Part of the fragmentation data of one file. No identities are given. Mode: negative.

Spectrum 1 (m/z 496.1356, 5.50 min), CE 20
strong (>30%): 301.0808
medium (5-30%): 279.0985
weak (<5%): 145.0617 194.0459 283.0702 450.0313 496.1339

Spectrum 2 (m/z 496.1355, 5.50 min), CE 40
strong (>30%): 145.0618 283.0702 301.0809
medium (5-30%): 127.0512 133.0294 173.0220 194.0459 279.0979
weak (<5%): 107.0501 113.0243 128.0351 150.0560 200.0330 216.0280

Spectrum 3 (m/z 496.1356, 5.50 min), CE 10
strong (>30%): 301.0807 496.1339
weak (<5%): 194.0459 279.0987 300.0725 450.0327 451.0264

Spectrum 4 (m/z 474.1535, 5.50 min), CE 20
strong (>30%): 279.0987
medium (5-30%): 145.0617 428.0492
weak (<5%): 113.0240 178.0510 194.0459 256.0288 258.0076 261.0880 277.9987 341.9909

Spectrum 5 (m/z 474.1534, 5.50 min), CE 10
strong (>30%): 279.0987
medium (5-30%): 428.0496

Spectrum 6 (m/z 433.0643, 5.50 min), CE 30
strong (>30%): 216.0279
weak (<5%): 190.0485 389.0745 413.0574 433.0638

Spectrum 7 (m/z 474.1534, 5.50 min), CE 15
strong (>30%): 279.0987
medium (5-30%): 428.0494
weak (<5%): 145.0616 258.0075 277.9985

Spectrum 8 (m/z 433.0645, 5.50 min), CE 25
strong (>30%): 216.0280
medium (5-30%): 433.0635
weak (<5%): 389.0745 413.0575

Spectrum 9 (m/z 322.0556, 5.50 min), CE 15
strong (>30%): 322.0548
weak (<5%): 124.0403 133.0141 166.0509 250.0037 283.9424 285.9394 304.0441

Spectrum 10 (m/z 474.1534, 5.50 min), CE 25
strong (>30%): 145.0617 279.0986
medium (5-30%): 258.0080 428.0492
weak (<5%): 113.0240 178.0510 194.0456 216.0276 256.0287 257.0315 261.0883 277.9981 279.0014 341.9910

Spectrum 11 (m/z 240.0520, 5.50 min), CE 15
strong (>30%): 194.0459
medium (5-30%): 150.0560

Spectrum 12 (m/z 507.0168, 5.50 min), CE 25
strong (>30%): 242.0130
weak (<5%): 243.0166 507.0156

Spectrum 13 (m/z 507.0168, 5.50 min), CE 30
strong (>30%): 242.0130
weak (<5%): 162.0560 243.0167

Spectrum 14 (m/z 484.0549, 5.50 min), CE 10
strong (>30%): 242.0130 484.0534
weak (<5%): 219.0511 422.0525

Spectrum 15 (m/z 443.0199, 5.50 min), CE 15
strong (>30%): 443.0187
weak (<5%): 113.0241 265.9761 283.9417 355.0386 375.1163 397.0997 399.0287

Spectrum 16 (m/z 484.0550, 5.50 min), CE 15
strong (>30%): 242.0131 484.0534
medium (5-30%): 219.0511

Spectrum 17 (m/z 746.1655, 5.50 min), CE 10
strong (>30%): 222.9908 320.9584
medium (5-30%): 96.9589
weak (<5%): 216.9085 223.9945 321.9613

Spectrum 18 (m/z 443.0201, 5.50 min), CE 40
strong (>30%): 146.0247 247.9654 265.9760 298.0175 355.0390
medium (5-30%): 148.0403 150.0560 194.0458 203.9755 219.9703 240.9957 259.0064 316.0280 373.0496

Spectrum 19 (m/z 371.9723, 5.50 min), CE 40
strong (>30%): 162.0560 242.0131
medium (5-30%): 79.9572 80.9651 264.0194
weak (<5%): 59.0136 85.0293 160.0404 195.0525 196.0562 246.0086 292.0143 297.9705 314.0917

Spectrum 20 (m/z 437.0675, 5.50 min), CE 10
strong (>30%): 242.0130
weak (<5%): 219.0512 243.0165 391.0828

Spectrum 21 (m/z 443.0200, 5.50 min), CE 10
strong (>30%): 443.0187
weak (<5%): 283.9419 375.1157 397.0999

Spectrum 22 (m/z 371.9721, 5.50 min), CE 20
strong (>30%): 242.0131
medium (5-30%): 292.0142
weak (<5%): 113.0243 325.9655 371.9708

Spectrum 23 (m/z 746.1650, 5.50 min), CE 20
strong (>30%): 222.9901
medium (5-30%): 96.9581 320.9577
weak (<5%): 176.9147 216.9080 223.9937 424.7125 551.1486

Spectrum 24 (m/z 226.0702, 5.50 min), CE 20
strong (>30%): 158.0822
medium (5-30%): 74.0246 201.0081
weak (<5%): 96.0452 114.0921 147.0324 226.0717

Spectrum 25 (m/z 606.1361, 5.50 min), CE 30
strong (>30%): 194.0459 216.0279 411.0680
medium (5-30%): 282.9897
weak (<5%): 113.0243 150.0560 250.0037 301.0804 304.0143 305.9935 326.0934 336.0172 427.0472 430.0464

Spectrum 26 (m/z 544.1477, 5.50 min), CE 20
strong (>30%): 96.9587 424.1968 544.1462
medium (5-30%): 425.2002
weak (<5%): 113.0229 175.0233 222.9906 348.9322 349.9274 400.7325 417.7349 424.7141 447.0466

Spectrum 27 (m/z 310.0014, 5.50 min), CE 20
strong (>30%): 242.0131
weak (<5%): 162.0559 243.0166

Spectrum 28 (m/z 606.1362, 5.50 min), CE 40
strong (>30%): 194.0459 216.0278
medium (5-30%): 150.0559 234.0260 250.0036 341.0995 367.0789 411.0686
weak (<5%): 113.0240 145.0617 282.9898 304.0143 349.0680 430.0458

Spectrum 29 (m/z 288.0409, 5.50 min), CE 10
strong (>30%): 288.0402
medium (5-30%): 242.0348
weak (<5%): 158.0821 159.0118 189.0768 203.0923 220.0543 224.0023 225.0102 242.0140

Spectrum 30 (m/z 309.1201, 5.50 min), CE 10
strong (>30%): 242.0130 309.1196
weak (<5%): 112.9855 113.0242

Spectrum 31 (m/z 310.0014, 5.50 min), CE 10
strong (>30%): 242.0130
medium (5-30%): 310.0005
weak (<5%): 243.0167

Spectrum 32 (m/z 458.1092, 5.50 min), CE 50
strong (>30%): 96.9590
medium (5-30%): 232.8736 234.8687
weak (<5%): 79.9562 98.9548 152.9166 218.8846 233.8732 250.8843 252.8791

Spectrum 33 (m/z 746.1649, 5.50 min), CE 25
strong (>30%): 222.9900
medium (5-30%): 96.9581
weak (<5%): 176.9149 216.9076 223.9936 551.1496

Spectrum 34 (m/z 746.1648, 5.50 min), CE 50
strong (>30%): 96.9579 222.9899
medium (5-30%): 79.9553 80.9630 143.0328
weak (<5%): 85.0271 87.0429 113.0223 115.0379 129.0170 141.0172 150.0537 178.9634 223.9934

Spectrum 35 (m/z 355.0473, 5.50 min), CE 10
strong (>30%): 226.0036
medium (5-30%): 355.0464

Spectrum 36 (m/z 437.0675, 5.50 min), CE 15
strong (>30%): 242.0130
weak (<5%): 243.0167 391.0829

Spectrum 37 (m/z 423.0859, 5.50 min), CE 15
strong (>30%): 242.0130
medium (5-30%): 423.0847
weak (<5%): 243.0163

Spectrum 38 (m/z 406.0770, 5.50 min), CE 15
strong (>30%): 211.0224
medium (5-30%): 211.0589
weak (<5%): 139.0016 194.0456 212.0023 216.0278 306.0459 306.0605 333.9369 359.9982 362.0609 406.0784

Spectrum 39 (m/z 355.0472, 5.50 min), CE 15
strong (>30%): 226.0037
weak (<5%): 113.0243 235.0727 355.0457

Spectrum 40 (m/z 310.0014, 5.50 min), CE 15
strong (>30%): 242.0130
weak (<5%): 243.0165

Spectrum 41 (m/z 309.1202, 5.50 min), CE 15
strong (>30%): 242.0131 309.1195
weak (<5%): 75.0086 85.0294 112.9853 113.0243 154.0621 291.1091

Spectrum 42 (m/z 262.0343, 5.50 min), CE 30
strong (>30%): 150.0560 194.0459 216.0279
medium (5-30%): 93.0344 137.0607 138.0641 160.0403 182.0539 183.0661 190.0487 234.0084
weak (<5%): 133.0330 183.0299 234.0256

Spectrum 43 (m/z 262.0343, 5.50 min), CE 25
strong (>30%): 150.0560 194.0460 216.0280
medium (5-30%): 138.0641 182.0539
weak (<5%): 93.0345 133.0330 160.0404 180.0667 183.0299 183.0661 190.0487 234.0088 234.0252

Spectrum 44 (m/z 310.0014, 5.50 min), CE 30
strong (>30%): 242.0131
medium (5-30%): 79.9573 162.0560
weak (<5%): 75.0087 80.9651 85.0294 113.0243 160.0405 243.0166

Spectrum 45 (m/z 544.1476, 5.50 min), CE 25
strong (>30%): 96.9587 424.1969 544.1463
medium (5-30%): 113.0230 425.2004
weak (<5%): 85.0279 175.0235 248.1643 417.7360 447.0467

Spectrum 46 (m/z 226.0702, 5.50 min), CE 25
strong (>30%): 74.0246 158.0822
medium (5-30%): 114.0923 201.0082
weak (<5%): 79.9571 96.0454 97.0487 98.0246 147.0326 159.0326 167.0824 182.0224 198.0627 208.1089

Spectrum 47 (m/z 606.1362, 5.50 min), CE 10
strong (>30%): 411.0812
weak (<5%): 194.0460 302.1359

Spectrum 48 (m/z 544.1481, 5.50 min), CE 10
strong (>30%): 544.1465
weak (<5%): 96.9591 348.9330 349.9275 400.7321 424.1972 447.0455

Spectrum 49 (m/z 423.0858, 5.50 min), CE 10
strong (>30%): 242.0129 423.0845
weak (<5%): 212.0020 243.0165

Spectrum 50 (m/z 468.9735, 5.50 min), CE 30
strong (>30%): 222.9909
medium (5-30%): 96.9590 272.8274
weak (<5%): 79.9562 80.9641 113.0231 223.9943 248.8464 250.8422 270.8279 370.7858

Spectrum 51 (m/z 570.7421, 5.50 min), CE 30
strong (>30%): 330.8410 352.8230 374.8050
medium (5-30%): 96.9588 472.7732
weak (<5%): 216.9076 232.8736 254.8551

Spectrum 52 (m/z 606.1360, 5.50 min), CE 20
strong (>30%): 411.0823
medium (5-30%): 194.0459 216.0280 408.0251
weak (<5%): 282.9898 301.0802 304.0142 326.0940 427.0462 430.0454 449.0279

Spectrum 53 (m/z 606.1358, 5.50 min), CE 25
strong (>30%): 194.0458 216.0279 411.0813
medium (5-30%): 250.0038 279.0984 282.9897 301.0806 304.0140 304.1515 326.0942 336.0179 408.0248 427.0455 430.0455

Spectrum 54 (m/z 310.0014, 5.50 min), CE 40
strong (>30%): 162.0560 242.0131
medium (5-30%): 79.9573 80.9651
weak (<5%): 75.0087 85.0294 160.0405 163.0594

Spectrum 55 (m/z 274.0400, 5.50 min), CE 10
strong (>30%): 274.0393
weak (<5%): 194.0822

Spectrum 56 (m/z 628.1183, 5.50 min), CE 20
strong (>30%): 433.0632
medium (5-30%): 216.0278 411.0813
weak (<5%): 194.0459

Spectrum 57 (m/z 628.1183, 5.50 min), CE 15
strong (>30%): 433.0632
medium (5-30%): 411.0813

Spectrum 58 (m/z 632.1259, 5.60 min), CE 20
strong (>30%): 96.9586 534.1568
medium (5-30%): 290.0870 535.1600
weak (<5%): 216.9081

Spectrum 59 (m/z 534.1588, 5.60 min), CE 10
strong (>30%): 534.1575
weak (<5%): 96.9592 290.0877

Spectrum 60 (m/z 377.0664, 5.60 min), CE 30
strong (>30%): 96.9591
weak (<5%): 113.0235 145.0610

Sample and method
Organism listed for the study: Homo sapiens
Data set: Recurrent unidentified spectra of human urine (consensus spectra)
